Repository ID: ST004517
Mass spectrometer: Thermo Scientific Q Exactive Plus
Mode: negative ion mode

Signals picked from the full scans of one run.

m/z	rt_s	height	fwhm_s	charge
98.9391	1036	8.3e4	16	-
84.0090	1037	6.7e5	5	-
113.9261	1037	1.3e5	8	-
142.9675	1039	1.1e5	52	1
90.0096	1041	1.5e5	2	-
131.0362	1041	1.2e5	2	-
145.0518	1041	1.1e5	2	-
107.0362	1041	7.5e4	3	-
660.4475	1041	7.7e5	4	1
84.0078	1041	1.3e5	5	-
611.5252	1042	9.5e4	5	1
922.6642	1044	9.6e4	8	1
84.0090	1045	2.5e5	3	-
106.0410	1046	5.1e5	1	-
90.0097	1046	1.4e5	2	-
131.0362	1046	1.1e5	1	-
145.0518	1046	8.0e4	2	-
485.2728	1047	1.6e5	2	1
614.5360	1049	4.8e5	6	1
106.0409	1049	2.9e5	3	-
84.0078	1049	1.8e5	8	-
557.4572	1050	1.2e5	8	1
113.9261	1050	1.0e5	2	-
100.9855	1050	7.2e4	11	-
84.9907	1050	5.5e5	6	-
80.0117	1050	1.2e5	12	-
631.5259	1051	7.5e4	4	-
191.0074	1052	6.5e5	41	-
106.0410	1053	7.3e5	2	-
84.0090	1053	5.1e5	8	-
116.9284	1053	2.0e5	8	-
151.9964	1053	1.8e5	10	-
90.0097	1053	9.4e4	1	-
131.0363	1053	9.0e4	2	-
113.9261	1055	1.3e5	5	-
84.9907	1056	6.5e5	10	-
84.0090	1057	8.2e5	9	-
90.0097	1057	1.7e5	3	-
131.0361	1057	1.4e5	2	-
107.0362	1057	7.7e4	6	-
116.0253	1057	7.5e4	3	-
130.0410	1057	7.1e4	3	-
719.5469	1057	1.1e5	4	1
113.9261	1058	1.4e5	4	-
131.0361	1059	8.9e4	2	-
90.0097	1059	8.8e4	2	-
99.9258	1060	2.5e5	21	-
98.9391	1060	8.3e4	14	-
90.0097	1061	7.4e4	2	-
113.9261	1062	1.5e5	3	-
98.9391	1062	9.3e4	10	-
106.0410	1064	5.7e5	2	-
90.0097	1065	8.8e4	2	-
106.0410	1067	6.1e5	2	-
99.9258	1067	2.8e5	12	-
145.0519	1068	1.4e5	1	-
131.0362	1068	1.1e5	1	-
83.0251	1068	1.1e5	2	-
90.0097	1068	1.1e5	2	-
107.0363	1068	7.6e4	3	-
169.0254	1069	2.6e5	28	-
196.0364	1069	2.2e5	8	-
84.0090	1070	8.9e5	9	-
151.9965	1070	2.3e5	16	-
113.9261	1073	1.6e5	12	-
760.5796	1075	1.7e5	6	1
799.5916	1075	1.5e5	6	1
84.9907	1076	4.9e5	2	-
145.0519	1076	1.5e5	2	1
131.0362	1076	1.1e5	3	-
90.0097	1076	1.1e5	4	-
130.0410	1076	7.7e4	4	-
107.0362	1076	7.3e4	3	-
151.9964	1077	2.0e5	4	-
84.9907	1079	5.9e5	2	-
84.0090	1079	8.4e5	4	-
671.5251	1079	9.9e4	6	1
124.0015	1080	8.0e5	6	-
298.0056	1080	2.5e5	28	-
142.9675	1080	1.5e5	4	-
365.9929	1080	1.5e5	6	-
405.0038	1080	9.9e4	8	-
145.0516	1080	9.7e4	3	-
131.0361	1080	9.1e4	3	-
212.9894	1080	9.0e4	27	-
145.9835	1080	8.6e4	27	-
144.9656	1080	7.6e4	4	-
84.9907	1080	8.6e5	6	-
173.9784	1080	2.5e5	26	-
326.9821	1080	2.3e5	8	1
258.9948	1080	1.8e5	27	-
394.9695	1080	1.3e5	6	-
433.9804	1080	8.7e4	4	-
241.9659	1080	7.1e4	6	-
139.9445	1081	6.2e5	3	-
251.9218	1081	2.5e5	3	-
142.9289	1082	8.8e5	3	-
102.9319	1082	8.6e5	3	-
113.9261	1082	8.4e5	3	-
312.8362	1082	8.0e5	2	-
135.8947	1082	6.7e5	3	-
93.0094	1082	6.6e5	3	-
135.9709	1082	5.9e5	3	-
168.9866	1082	5.4e5	3	-
117.9191	1082	5.1e5	3	-
212.9109	1082	5.0e5	3	-
98.9490	1082	4.9e5	3	-
248.9731	1082	4.3e5	3	-
184.9344	1082	3.6e5	2	-
125.9288	1082	3.6e5	2	-
132.9233	1082	3.5e5	2	-
132.9001	1082	3.2e5	3	-
109.9338	1082	3.2e5	2	-
118.0046	1082	3.1e5	2	-
280.8982	1082	2.9e5	3	-
200.8589	1082	2.6e5	2	-
121.0043	1082	2.4e5	4	-
110.9757	1082	2.1e5	3	-
304.9616	1082	2.0e5	3	-
372.9489	1082	1.7e5	3	-
212.9372	1082	1.5e5	4	-
181.9399	1082	1.5e5	2	-
97.9312	1082	1.2e5	3	-
124.9967	1082	1.1e5	3	-
105.9603	1082	1.1e5	7	-
83.9307	1082	9.3e4	2	-
97.4390	1082	8.3e4	3	-
96.9600	1083	7.2e5	9	-
479.3197	1083	7.2e5	3	1
497.2942	1083	6.9e5	4	1
197.9631	1083	6.5e5	3	-
536.3049	1083	5.6e5	3	1
588.4663	1083	5.3e5	3	1
495.2788	1083	4.0e5	4	1
256.9973	1083	3.9e5	3	-
602.4457	1083	3.7e5	3	1
297.1528	1083	3.3e5	2	-
309.1740	1083	3.2e5	3	-
513.2895	1083	2.4e5	4	1
552.3002	1083	2.3e5	3	-
337.2052	1083	2.0e5	3	-
321.2103	1083	1.9e5	3	-
287.0078	1083	1.8e5	4	-
574.4507	1083	1.8e5	4	-
491.3201	1083	1.7e5	4	-
511.2738	1083	1.7e5	3	-
550.2846	1083	1.5e5	4	-
493.3354	1083	1.5e5	4	1
122.9756	1083	1.5e5	4	-
138.9705	1083	1.4e5	3	-
270.9428	1083	1.4e5	19	-
538.3209	1083	1.4e5	4	-
140.9862	1083	1.3e5	4	-
493.2633	1083	1.3e5	3	-
527.3051	1083	1.2e5	4	-
96.9582	1083	1.2e5	4	-
529.2842	1083	9.9e4	4	-
353.2004	1083	9.9e4	4	-
525.2888	1083	9.7e4	3	-
677.4447	1083	9.6e4	3	-
568.2948	1083	9.6e4	4	-
254.9815	1083	9.3e4	4	-
499.3106	1083	9.2e4	4	-
736.5185	1083	9.0e4	4	-
495.3144	1083	8.8e4	5	-
103.9764	1083	8.5e4	4	-
483.3143	1083	8.2e4	6	-
792.5162	1083	8.2e4	4	-
651.4288	1083	8.2e4	4	-
758.5243	1083	8.0e4	4	-
878.6524	1083	7.2e4	3	-
355.9588	1083	8.6e5	3	-
794.5320	1083	8.1e5	3	1
493.2934	1083	7.5e5	3	1
151.9965	1083	7.0e5	6	-
187.9419	1083	7.0e5	9	-
423.9461	1083	5.9e5	4	-
152.9781	1083	5.4e5	6	-
601.2788	1083	4.8e5	3	1
219.9839	1083	4.5e5	6	-
491.9334	1083	4.5e5	4	-
333.9379	1083	4.2e5	4	-
345.9298	1083	3.9e5	4	-
509.2907	1083	3.3e5	4	1
265.9507	1083	3.0e5	4	-
108.0066	1083	2.9e5	4	-
232.9311	1083	2.9e5	9	1
467.2777	1083	2.9e5	4	-
220.9655	1083	2.9e5	4	-
547.2708	1083	2.5e5	3	1
401.9252	1083	2.5e5	4	-
812.5416	1083	2.4e5	3	-
163.8974	1083	2.3e5	8	-
549.2868	1083	2.2e5	4	-
129.9363	1083	2.2e5	4	-
229.9372	1083	1.8e5	8	-
714.5076	1083	1.6e5	3	-
1020.7873	1083	1.5e5	3	-
433.3450	1083	1.3e5	4	-
289.8905	1083	1.3e5	3	-
778.5352	1083	1.2e5	4	1
814.6280	1083	1.2e5	4	-
762.5565	1083	1.0e5	4	-
572.3015	1083	9.8e4	4	-
333.1354	1083	9.6e4	4	-
393.1717	1083	9.2e4	4	-
188.9419	1083	8.6e4	7	-
816.6439	1083	8.4e4	10	1
565.2817	1083	7.1e4	4	1
136.8631	1084	7.6e5	4	-
396.8909	1084	7.0e5	2	-
328.9037	1084	6.7e5	3	-
173.9262	1084	5.4e5	5	-
367.9060	1084	5.0e5	3	-
464.8782	1084	3.5e5	2	-
398.8863	1084	2.7e5	2	-
330.8991	1084	2.5e5	3	-
532.8659	1084	2.3e5	2	-
137.0356	1084	1.5e5	3	-
824.5890	1084	1.4e5	4	1
325.9064	1084	1.3e5	6	-
782.5422	1084	1.2e5	3	-
462.8780	1084	1.1e5	5	-
138.8601	1084	1.1e5	4	-
299.2593	1084	8.8e4	16	-
483.2733	1084	7.6e4	7	-
922.6627	1084	7.4e4	6	-
614.5359	1084	7.1e4	4	-
155.8742	1085	6.5e5	3	-
174.9561	1085	4.8e5	7	-
260.9163	1085	4.6e5	3	-
194.9243	1085	4.4e5	5	-
157.8721	1085	3.5e5	3	-
189.9317	1085	3.5e5	4	-
394.8903	1085	3.2e5	3	-
148.9187	1085	2.9e5	5	-
362.8754	1085	2.7e5	4	-
258.9159	1085	2.6e5	4	-
326.9032	1085	2.5e5	3	-
158.9785	1085	1.9e5	2	-
145.9418	1085	1.6e5	4	-
242.9435	1085	1.2e5	4	-
257.9191	1085	1.2e5	3	-
540.3367	1085	9.9e4	5	-
146.9234	1086	7.2e5	6	-
390.8702	1086	3.0e5	8	1
90.9335	1086	2.1e5	7	-
621.4370	1086	1.6e5	6	1
148.9390	1086	1.1e5	4	-
136.9098	1086	1.1e5	11	-
89.9257	1086	9.6e4	6	-
136.8935	1086	9.4e4	5	-
182.8968	1086	7.6e4	12	-
126.8810	1087	3.4e5	8	-
128.8781	1087	2.0e5	7	-
182.9002	1087	1.3e5	4	-
215.8686	1087	8.7e5	7	-
209.8339	1087	6.7e5	3	-
125.8732	1087	6.0e5	4	-
217.8657	1087	5.4e5	6	-
170.8709	1087	3.6e5	6	-
127.8703	1087	3.6e5	4	-
92.9280	1087	3.3e5	2	-
158.8468	1087	3.1e5	3	-
180.8998	1087	2.6e5	12	-
172.8679	1087	2.3e5	6	-
221.9029	1087	1.9e5	4	-
170.8333	1087	9.5e4	5	-
270.2077	1087	9.1e4	26	-
219.8627	1087	9.0e4	6	-
165.8920	1088	1.3e5	11	-
167.8891	1088	1.1e5	8	-
187.8612	1089	4.3e5	7	1
254.8797	1089	2.1e5	9	-
256.8768	1089	1.2e5	9	-
141.8681	1089	7.9e4	7	-
101.9809	1090	3.2e5	13	-
129.9758	1090	2.4e5	46	-
168.9868	1091	1.6e5	19	-
96.9601	1092	3.1e5	22	-
225.8976	1092	2.4e5	18	-
197.8900	1093	1.3e5	14	-
264.9085	1093	1.0e5	13	-
117.9287	1093	3.6e5	24	1
206.9729	1093	3.4e5	18	-
185.9499	1093	1.1e5	14	-
217.9889	1094	7.9e4	18	-
336.8587	1094	7.8e4	14	-
146.9387	1094	7.5e5	21	1
212.9374	1094	1.1e5	16	-
118.9269	1094	8.6e4	28	-
102.9488	1095	1.6e5	20	-
114.9341	1095	1.5e5	24	-
188.9333	1095	8.6e4	21	-
227.8946	1095	8.3e4	20	-
89.0245	1101	6.6e5	16	-
89.0245	1108	7.0e5	5	-
89.0244	1113	7.5e5	6	-
89.0244	1125	7.6e5	11	-
89.0245	1129	6.7e5	3	-
146.9660	1129	7.2e5	11	-
117.0193	1130	1.6e5	67	-
218.8173	1130	8.0e4	55	-
89.0245	1140	7.2e5	2	-
116.9285	1141	6.2e5	9	-
220.8144	1141	7.6e4	40	-
96.9696	1145	2.2e5	70	-
89.0244	1147	8.1e5	9	-
89.0244	1154	8.0e5	6	-
89.0243	1159	7.3e5	3	-
88.9881	1162	1.8e5	11	-
89.0244	1168	8.1e5	16	-
117.0193	1169	1.5e5	8	-
89.0243	1176	7.1e5	3	-
116.9286	1176	4.2e5	16	-
88.9881	1176	2.3e5	14	-
88.9881	1188	3.4e5	11	-
89.0245	1192	7.4e5	2	-
